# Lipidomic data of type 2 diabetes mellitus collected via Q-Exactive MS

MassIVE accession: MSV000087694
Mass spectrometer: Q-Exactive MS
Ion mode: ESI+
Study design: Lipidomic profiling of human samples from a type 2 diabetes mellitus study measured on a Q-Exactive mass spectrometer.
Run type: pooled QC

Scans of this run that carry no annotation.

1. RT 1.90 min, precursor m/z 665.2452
315.1334=1.00 | 315.0967=0.67 | 188.0705=0.50 | 333.1070=0.43 | 324.0009=0.39 | 529.2079=0.35 | 443.1435=0.29 | 233.0914=0.28 | 270.1122=0.25 | 298.1069=0.24 | 367.9920=0.20 | 587.2107=0.20 | 205.0973=0.20 | 187.0865=0.20 | 461.1592=0.19 | 264.9875=0.19 | 269.0916=0.17 | 215.0811=0.14 | 162.0546=0.14 | 241.0962=0.14 | 252.1019=0.13 | 189.1022=0.13.

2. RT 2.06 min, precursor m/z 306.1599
306.1598=1.00 | 230.0725=0.56 | 231.0759=0.25 | 232.0700=0.22 | 219.1731=0.06 | 167.0724=0.05 | 113.0598=0.02 | 214.2168=0.02 | 230.0957=0.02.

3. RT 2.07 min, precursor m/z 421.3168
376.2589=1.00 | 421.3167=0.16 | 377.2621=0.12 | 302.1855=0.08 | 292.2015=0.04 | 293.1845=0.04 | 209.1281=0.03 | 57.0706=0.03.

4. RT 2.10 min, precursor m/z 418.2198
119.0856=1.00 | 120.0888=0.68 | 121.0921=0.19 | 91.0546=0.03 | 135.0802=0.03 | 107.0857=0.03 | 136.0836=0.02.

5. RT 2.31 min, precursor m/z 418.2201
119.0855=1.00 | 120.0888=0.67 | 121.0922=0.18 | 91.0545=0.03.

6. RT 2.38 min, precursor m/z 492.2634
447.2054=1.00 | 165.0311=0.39 | 353.1876=0.24 | 448.2092=0.11 | 297.1248=0.11 | 391.1416=0.09 | 241.0623=0.07 | 57.0707=0.07 | 492.2639=0.04 | 195.0355=0.04 | 95.0262=0.04 | 92.0194=0.03 | 83.0494=0.03 | 149.0235=0.03 | 147.1168=0.03 | 161.0719=0.03 | 116.9681=0.03 | 393.0854=0.02 | 92.0243=0.02.

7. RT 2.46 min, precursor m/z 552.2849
451.1639=1.00 | 331.1297=0.35 | 395.1004=0.21 | 387.1924=0.17 | 433.1543=0.15 | 175.0153=0.15 | 496.2223=0.13 | 377.0912=0.12 | 165.0308=0.11 | 552.2834=0.11 | 83.0498=0.10 | 117.0101=0.10 | 452.1664=0.06 | 275.0666=0.06 | 231.0777=0.05 | 92.0220=0.04 | 181.0261=0.04 | 147.0209=0.02 | 116.9682=0.02 | 339.0399=0.02.

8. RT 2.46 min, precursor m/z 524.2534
451.1640=1.00 | 331.1299=0.33 | 395.1014=0.23 | 387.1917=0.16 | 175.0151=0.16 | 83.0497=0.13 | 165.0308=0.11 | 433.1538=0.10 | 117.0102=0.09 | 377.0923=0.08 | 452.1666=0.07 | 321.0280=0.05 | 275.0681=0.04 | 231.0771=0.04 | 181.0254=0.04 | 339.0377=0.04 | 469.1151=0.02 | 57.0706=0.02 | 147.0208=0.02.

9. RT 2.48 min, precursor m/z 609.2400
195.0358=1.00 | 116.9681=0.67 | 89.0602=0.19 | 133.0857=0.09 | 591.3590=0.05 | 92.0234=0.04 | 87.0445=0.03 | 152.9892=0.03 | 134.9783=0.03 | 177.1114=0.02.

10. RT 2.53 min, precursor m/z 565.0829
195.0359=1.00 | 371.0537=0.64 | 116.9680=0.64 | 89.0601=0.22 | 59.0611=0.19 | 133.0856=0.12 | 329.0062=0.08 | 310.9962=0.07 | 547.3282=0.07 | 268.9495=0.06 | 177.1121=0.03 | 372.0560=0.03 | 196.0397=0.03 | 118.9837=0.03 | 161.0301=0.02 | 92.0219=0.02 | 159.0151=0.02.

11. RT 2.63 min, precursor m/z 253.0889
59.0611=1.00 | 116.9681=0.48 | 195.0359=0.42 | 108.9267=0.19 | 168.9836=0.14 | 132.9629=0.06 | 235.1331=0.04 | 133.0643=0.03.

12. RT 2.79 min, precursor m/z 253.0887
59.0611=1.00 | 116.9680=0.47 | 195.0358=0.42 | 108.9267=0.22 | 168.9837=0.12 | 132.9630=0.07 | 126.9374=0.03.

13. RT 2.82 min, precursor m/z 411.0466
217.0177=1.00 | 85.0290=0.18 | 59.0611=0.08 | 60.0814=0.02.

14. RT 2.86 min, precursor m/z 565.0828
195.0359=1.00 | 371.0537=0.65 | 116.9681=0.57 | 89.0603=0.18 | 133.0856=0.10 | 268.9488=0.08 | 329.0052=0.07 | 310.9956=0.07 | 133.0648=0.07 | 184.8559=0.04 | 547.3334=0.04 | 196.0395=0.04 | 118.9837=0.04 | 353.0432=0.03 | 177.1120=0.03 | 92.0189=0.03 | 92.0248=0.02.

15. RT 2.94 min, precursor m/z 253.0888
59.0611=1.00 | 116.9681=0.52 | 195.0359=0.45 | 108.9267=0.21 | 168.9837=0.12 | 132.9630=0.06 | 126.9369=0.05 | 150.9557=0.04 | 193.0026=0.02 | 109.1015=0.02 | 92.0241=0.02.

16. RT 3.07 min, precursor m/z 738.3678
184.0731=1.00 | 544.3394=0.21 | 86.0969=0.13 | 124.9998=0.08 | 545.3416=0.03 | 104.1072=0.03 | 60.0815=0.03.

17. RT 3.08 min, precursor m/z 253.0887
59.0611=1.00 | 195.0359=0.49 | 116.9681=0.46 | 108.9267=0.18 | 168.9840=0.11 | 132.9627=0.05.

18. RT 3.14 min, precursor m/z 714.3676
184.0730=1.00 | 520.3390=0.22 | 86.0969=0.14 | 124.9997=0.07 | 521.3426=0.03 | 60.0815=0.03 | 185.0765=0.02.

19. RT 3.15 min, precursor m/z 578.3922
184.0731=1.00 | 520.3389=0.25 | 86.0969=0.13 | 124.9999=0.07 | 60.0815=0.03 | 521.3418=0.03 | 104.1074=0.03.

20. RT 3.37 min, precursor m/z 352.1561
324.1498=1.00 | 281.1324=0.20 | 352.1560=0.17 | 123.0241=0.16 | 212.0863=0.14 | 191.0979=0.14 | 138.0713=0.13 | 150.0716=0.13 | 109.0450=0.13 | 253.1128=0.13 | 179.0972=0.12 | 148.0551=0.07 | 162.0711=0.07 | 83.0608=0.06 | 325.1547=0.05 | 266.1079=0.05 | 280.1234=0.05 | 118.0653=0.05 | 239.0984=0.04 | 70.0531=0.04 | 309.1358=0.04 | 176.0725=0.04.

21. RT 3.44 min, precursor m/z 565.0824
195.0358=1.00 | 371.0538=0.61 | 116.9680=0.56 | 89.0602=0.12 | 329.0067=0.12 | 268.9489=0.07 | 310.9956=0.06 | 133.0861=0.04 | 353.0420=0.04 | 134.9782=0.04 | 196.0394=0.03 | 184.8558=0.03 | 192.8972=0.03 | 118.9837=0.02 | 159.0147=0.02 | 547.3321=0.02.

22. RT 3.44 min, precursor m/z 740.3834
184.0730=1.00 | 546.3546=0.20 | 86.0969=0.13 | 124.9995=0.06 | 104.1073=0.03 | 60.0814=0.03 | 547.3549=0.03.

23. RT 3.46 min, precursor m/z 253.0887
59.0611=1.00 | 116.9681=0.50 | 195.0359=0.48 | 108.9267=0.21 | 168.9839=0.16 | 132.9628=0.08 | 126.9371=0.04.

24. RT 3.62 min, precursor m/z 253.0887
59.0611=1.00 | 116.9681=0.51 | 195.0359=0.36 | 108.9268=0.27 | 168.9837=0.16 | 132.9628=0.09 | 126.9371=0.03 | 134.9786=0.02 | 150.9556=0.02.

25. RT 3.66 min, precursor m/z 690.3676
184.0730=1.00 | 496.3393=0.25 | 86.0969=0.12 | 124.9997=0.06 | 497.3421=0.03 | 60.0815=0.03 | 185.0767=0.02.

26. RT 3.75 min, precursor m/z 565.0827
195.0358=1.00 | 371.0538=0.76 | 116.9681=0.64 | 89.0601=0.12 | 59.0611=0.10 | 268.9495=0.08 | 329.0061=0.08 | 133.0855=0.06 | 310.9967=0.05 | 372.0576=0.04 | 547.3320=0.04 | 118.9836=0.04 | 159.0150=0.03.

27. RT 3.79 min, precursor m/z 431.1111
116.9681=1.00 | 195.0359=0.80 | 237.0825=0.72 | 134.9783=0.06 | 85.0650=0.04 | 389.9730=0.03 | 262.7097=0.03 | 68.9681=0.02.

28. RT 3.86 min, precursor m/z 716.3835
184.0731=1.00 | 522.3549=0.23 | 86.0969=0.11 | 124.9997=0.07 | 60.0815=0.03 | 523.3566=0.03 | 104.1073=0.02.

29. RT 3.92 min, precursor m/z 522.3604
184.0730=1.00 | 86.0969=0.15 | 522.3544=0.11 | 124.9997=0.08 | 60.0815=0.03 | 104.1073=0.03 | 185.0769=0.02.

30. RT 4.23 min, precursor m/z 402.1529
374.1471=1.00 | 83.0608=0.20 | 241.0938=0.20 | 402.1516=0.17 | 70.0530=0.15 | 375.1490=0.13 | 173.0200=0.07 | 84.0686=0.07 | 216.0626=0.07 | 262.0819=0.05 | 267.0717=0.05 | 212.0681=0.05 | 105.0700=0.05 | 69.0451=0.04 | 229.0944=0.04 | 89.0604=0.04 | 198.0521=0.04 | 381.8333=0.04 | 108.0811=0.04 | 257.0898=0.04 | 359.1323=0.03 | 114.9108=0.03.

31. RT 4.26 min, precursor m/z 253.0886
59.0611=1.00 | 116.9681=0.47 | 195.0359=0.41 | 108.9268=0.23 | 168.9836=0.22 | 132.9628=0.10 | 92.0223=0.05 | 126.9368=0.05 | 211.0310=0.03 | 95.0859=0.03.

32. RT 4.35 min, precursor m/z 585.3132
195.0358=1.00 | 116.9680=0.71 | 219.1739=0.49 | 220.1772=0.41 | 104.1074=0.06 | 221.1812=0.05 | 73.0291=0.02.

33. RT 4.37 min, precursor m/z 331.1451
235.1476=1.00 | 220.1241=0.91 | 331.1450=0.63 | 251.1425=0.13 | 237.1633=0.10 | 147.0801=0.10 | 98.9845=0.09 | 221.1285=0.08 | 236.1195=0.05 | 236.1511=0.05 | 119.0853=0.04 | 92.0236=0.04 | 131.0858=0.04 | 95.0862=0.04 | 223.1478=0.04 | 268.2643=0.04 | 109.1012=0.03 | 234.1390=0.03 | 93.0699=0.02 | 92.0188=0.02 | 71.0863=0.02.

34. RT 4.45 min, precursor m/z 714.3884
669.3298=1.00 | 181.0256=0.81 | 369.1817=0.62 | 83.0496=0.46 | 613.2673=0.36 | 313.1189=0.34 | 714.3878=0.31 | 189.0307=0.23 | 557.2044=0.21 | 227.0464=0.16 | 670.3345=0.15 | 184.0729=0.11 | 283.1086=0.10 | 245.0924=0.08 | 57.0706=0.08 | 147.1165=0.08 | 175.0150=0.07 | 241.0620=0.06 | 92.0231=0.05 | 614.2681=0.05 | 104.1072=0.05 | 55.0549=0.04.

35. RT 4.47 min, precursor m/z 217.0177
217.0174=1.00 | 92.0194=0.22 | 92.0255=0.10 | 130.0322=0.08 | 80.9486=0.08 | 170.1171=0.07 | 116.9672=0.05 | 86.0970=0.05 | 172.2016=0.04.

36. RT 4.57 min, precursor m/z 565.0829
195.0359=1.00 | 371.0538=0.64 | 116.9681=0.61 | 329.0063=0.09 | 268.9490=0.07 | 89.0601=0.07 | 310.9964=0.06 | 372.0587=0.03 | 118.9838=0.03 | 133.0859=0.03 | 353.0419=0.03 | 184.8554=0.03 | 134.9782=0.03 | 196.0398=0.03 | 547.3276=0.03 | 159.0145=0.02 | 192.8974=0.02.

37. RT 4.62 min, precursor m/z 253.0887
59.0611=1.00 | 116.9681=0.53 | 195.0359=0.42 | 108.9267=0.33 | 168.9837=0.21 | 132.9627=0.08 | 150.9557=0.06 | 193.0025=0.05 | 126.9371=0.05 | 92.0227=0.04 | 211.0305=0.02 | 150.9732=0.02.

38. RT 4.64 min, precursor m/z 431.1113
116.9681=1.00 | 195.0358=0.87 | 237.0826=0.54 | 134.9786=0.09 | 345.9838=0.03 | 152.9890=0.02.

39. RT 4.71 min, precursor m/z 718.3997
184.0731=1.00 | 524.3705=0.22 | 86.0969=0.13 | 124.9997=0.06 | 60.0815=0.03 | 525.3752=0.02 | 104.1072=0.02.

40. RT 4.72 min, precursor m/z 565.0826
195.0359=1.00 | 371.0538=0.72 | 116.9681=0.61 | 329.0065=0.09 | 89.0602=0.09 | 268.9489=0.07 | 310.9965=0.06 | 118.9837=0.04 | 372.0555=0.04 | 133.0861=0.03 | 196.0393=0.03 | 184.8560=0.03 | 159.0144=0.03 | 353.0415=0.02 | 192.8971=0.02 | 547.3292=0.02 | 161.0302=0.02.

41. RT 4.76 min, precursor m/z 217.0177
217.0178=1.00 | 92.0230=0.12 | 130.0321=0.08 | 116.9681=0.05 | 92.0181=0.05 | 86.0970=0.04 | 155.0709=0.04.

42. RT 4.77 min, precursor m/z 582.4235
184.0730=1.00 | 524.3707=0.27 | 86.0969=0.13 | 124.9997=0.07 | 185.0765=0.03 | 525.3735=0.03 | 60.0814=0.03 | 104.1071=0.02.

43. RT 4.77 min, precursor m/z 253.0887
59.0611=1.00 | 116.9681=0.53 | 195.0358=0.41 | 108.9268=0.35 | 168.9837=0.22 | 132.9631=0.12 | 193.0030=0.05 | 126.9367=0.05 | 150.9558=0.05.

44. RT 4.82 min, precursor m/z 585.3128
299.1385=1.00 | 195.0359=0.28 | 116.9681=0.21 | 271.1435=0.10 | 300.1416=0.09 | 109.1013=0.04 | 284.1143=0.03.

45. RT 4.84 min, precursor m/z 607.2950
217.0176=1.00 | 413.2649=0.55 | 309.1202=0.54 | 184.0733=0.15 | 86.0968=0.10 | 414.2672=0.05 | 218.0217=0.04 | 195.0355=0.04 | 89.0602=0.04 | 301.1421=0.04 | 133.0862=0.03 | 429.7331=0.02 | 277.1333=0.02 | 104.1070=0.02 | 367.0531=0.02 | 127.0779=0.02 | 138.0262=0.02.

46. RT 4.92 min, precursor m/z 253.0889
59.0611=1.00 | 116.9681=0.49 | 195.0359=0.48 | 108.9268=0.36 | 168.9836=0.22 | 132.9634=0.11 | 126.9371=0.05 | 150.9558=0.04 | 92.0205=0.02.

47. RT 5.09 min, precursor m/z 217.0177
217.0175=1.00 | 92.0217=0.14 | 130.0325=0.05 | 134.9782=0.03 | 122.9087=0.03 | 74.0969=0.02 | 66.9776=0.02 | 63.9404=0.02 | 68.0161=0.02.

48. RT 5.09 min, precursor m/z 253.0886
59.0611=1.00 | 116.9680=0.56 | 195.0358=0.48 | 108.9267=0.37 | 168.9836=0.22 | 132.9626=0.09 | 126.9368=0.06 | 92.0195=0.04 | 211.0307=0.03 | 193.0020=0.03 | 150.9556=0.02.

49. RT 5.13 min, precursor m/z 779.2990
299.1385=1.00 | 195.0359=0.27 | 116.9681=0.18 | 300.1419=0.07 | 271.1435=0.06 | 463.1574=0.03 | 475.1549=0.03 | 585.2695=0.03 | 281.1277=0.02.

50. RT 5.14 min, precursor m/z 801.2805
309.1202=1.00 | 607.2511=0.55 | 277.1301=0.13 | 608.2527=0.11 | 321.1210=0.11 | 217.0182=0.06 | 310.1236=0.06 | 309.0836=0.03.

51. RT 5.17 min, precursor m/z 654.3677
637.3412=1.00 | 165.0308=0.79 | 353.1870=0.53 | 581.2806=0.29 | 297.1250=0.22 | 638.3445=0.20 | 241.0620=0.19 | 147.1167=0.09 | 525.2213=0.09 | 57.0707=0.07 | 173.0365=0.06 | 239.0833=0.05 | 143.0857=0.04 | 229.0984=0.04 | 354.1895=0.04 | 582.2794=0.03.

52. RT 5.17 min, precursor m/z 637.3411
165.0308=1.00 | 637.3414=0.93 | 353.1871=0.68 | 581.2786=0.28 | 297.1243=0.25 | 241.0616=0.21 | 184.0731=0.19 | 147.1163=0.15 | 173.0362=0.14 | 525.2190=0.13 | 57.0707=0.11 | 143.0858=0.07 | 239.0834=0.06 | 354.1934=0.06 | 229.0992=0.05 | 92.0219=0.05 | 67.0549=0.05 | 86.0967=0.02 | 98.9848=0.02 | 161.0965=0.02.

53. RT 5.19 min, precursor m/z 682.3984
637.3411=1.00 | 165.0308=0.85 | 353.1867=0.53 | 581.2774=0.34 | 184.0733=0.28 | 682.3951=0.25 | 241.0621=0.21 | 297.1232=0.17 | 638.3415=0.16 | 147.1164=0.13 | 525.2150=0.12 | 489.3538=0.11 | 487.3372=0.11 | 173.0363=0.06 | 57.0706=0.05 | 119.0855=0.04 | 488.3407=0.04 | 86.0966=0.04 | 582.2787=0.03 | 623.2106=0.03 | 340.0412=0.03 | 239.0846=0.03.

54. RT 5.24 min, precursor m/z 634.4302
177.0906=1.00 | 133.0647=0.50 | 195.0353=0.17 | 634.4353=0.15 | 116.9681=0.11 | 178.0942=0.03 | 184.0736=0.02 | 457.6628=0.02.

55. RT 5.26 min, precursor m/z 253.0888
59.0611=1.00 | 116.9681=0.50 | 195.0359=0.44 | 108.9267=0.36 | 168.9837=0.28 | 132.9623=0.10 | 92.0238=0.07 | 126.9370=0.06 | 193.0028=0.06 | 150.9553=0.02 | 92.0176=0.02.

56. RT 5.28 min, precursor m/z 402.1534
374.1470=1.00 | 241.0939=0.16 | 402.1543=0.13 | 70.0532=0.12 | 257.0889=0.11 | 173.0209=0.11 | 83.0608=0.11 | 200.0677=0.10 | 331.1303=0.09 | 375.1497=0.08 | 212.0687=0.08 | 69.0455=0.05 | 108.0811=0.05 | 92.0194=0.05 | 92.0249=0.04 | 105.0701=0.04 | 216.0627=0.04 | 89.0602=0.04 | 359.1379=0.04 | 198.0516=0.03 | 267.0741=0.03 | 262.0848=0.03.

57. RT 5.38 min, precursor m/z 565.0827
195.0359=1.00 | 371.0538=0.65 | 116.9681=0.60 | 89.0603=0.10 | 329.0066=0.09 | 268.9494=0.07 | 310.9962=0.05 | 118.9834=0.05 | 184.8560=0.03 | 159.0141=0.03 | 372.0591=0.03 | 192.8971=0.03 | 133.0859=0.02 | 134.9783=0.02 | 196.0391=0.02 | 353.0426=0.02.

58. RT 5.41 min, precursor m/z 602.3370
217.0177=1.00 | 250.1771=0.79 | 221.1747=0.76 | 81.0190=0.67 | 266.1715=0.39 | 94.0269=0.22 | 408.3080=0.15 | 362.3023=0.14 | 406.2917=0.11 | 178.1198=0.11 | 206.1518=0.10 | 150.0891=0.10 | 220.1677=0.10 | 217.0384=0.05 | 164.1044=0.05 | 248.1617=0.05 | 192.1354=0.04 | 136.0737=0.04 | 251.1799=0.04 | 108.0427=0.03 | 111.0392=0.03 | 565.8268=0.03.

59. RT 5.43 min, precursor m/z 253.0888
59.0611=1.00 | 116.9681=0.49 | 195.0358=0.41 | 108.9267=0.32 | 168.9839=0.19 | 132.9629=0.07 | 126.9372=0.05 | 92.0211=0.05 | 193.0022=0.04.

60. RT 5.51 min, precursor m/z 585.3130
195.0359=1.00 | 116.9681=0.72 | 299.1387=0.58 | 300.1427=0.06 | 134.9783=0.02 | 196.0399=0.02 | 271.1434=0.02.

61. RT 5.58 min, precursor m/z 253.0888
59.0611=1.00 | 116.9681=0.52 | 195.0359=0.47 | 108.9267=0.35 | 168.9837=0.22 | 132.9629=0.10 | 126.9369=0.05 | 92.0210=0.04.

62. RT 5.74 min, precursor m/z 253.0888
59.0611=1.00 | 116.9681=0.42 | 195.0359=0.40 | 108.9267=0.08 | 168.9833=0.04 | 132.9631=0.02.

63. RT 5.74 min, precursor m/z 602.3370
217.0175=1.00 | 221.1749=0.57 | 250.1769=0.49 | 81.0190=0.40 | 94.0266=0.15 | 266.1728=0.15 | 104.1073=0.14 | 184.0719=0.08 | 220.1666=0.05 | 362.2999=0.05 | 92.0213=0.05 | 59.0610=0.04 | 178.1201=0.04 | 86.0968=0.04 | 206.1516=0.04 | 249.1701=0.03 | 294.1669=0.03 | 185.8692=0.03 | 195.0355=0.03 | 192.1354=0.03 | 380.3473=0.02 | 151.1626=0.02.
